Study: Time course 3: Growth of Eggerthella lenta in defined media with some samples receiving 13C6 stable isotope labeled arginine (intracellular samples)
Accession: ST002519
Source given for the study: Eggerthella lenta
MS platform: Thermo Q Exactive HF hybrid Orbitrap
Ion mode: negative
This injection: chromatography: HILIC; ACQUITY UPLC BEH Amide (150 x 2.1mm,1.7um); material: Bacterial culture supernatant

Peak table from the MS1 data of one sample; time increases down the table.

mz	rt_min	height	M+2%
144.9576	6.90	3.7e4	-
243.7905	6.90	3.2e4	-
154.8688	6.90	3.2e4	-
202.8576	6.90	3.2e4	-
299.7765	6.90	2.8e4	-
219.8330	6.90	2.7e4	-
183.9344	6.90	2.4e4	-
242.8544	6.90	2.3e4	-
128.0085	6.90	1.9e4	-
173.8838	6.90	1.4e4	-
237.8250	6.90	1.1e4	-
112.0404	6.90	9.1e3	-
236.8172	6.91	6.2e4	-
301.8049	6.91	4.2e4	-
125.8731	6.91	2.9e4	-
279.7672	6.91	2.8e4	-
235.8277	6.91	2.5e4	-
184.8685	6.91	2.4e4	-
307.8809	6.91	1.9e4	-
324.8631	6.91	1.8e4	-
313.8052	6.91	1.5e4	-
115.5701	6.91	1.4e4	-
221.8748	6.91	1.4e4	-
379.7822	6.91	1.3e4	-
127.9421	6.91	1.2e4	-
215.8460	6.91	1.2e4	-
319.8565	6.91	1.0e4	-
137.8918	6.92	6.5e4	-
115.9161	6.92	6.4e4	-
161.9030	6.92	3.0e4	-
201.8022	6.92	2.4e4	-
134.9231	6.92	2.4e4	-
295.7366	6.92	2.4e4	-
342.8545	6.92	2.1e4	-
261.7756	6.92	1.5e4	-
257.8567	6.92	1.5e4	-
189.9212	6.92	1.4e4	-
255.8968	6.92	1.2e4	-
257.8945	6.92	9.8e3	-
64.4562	6.92	9.4e3	-
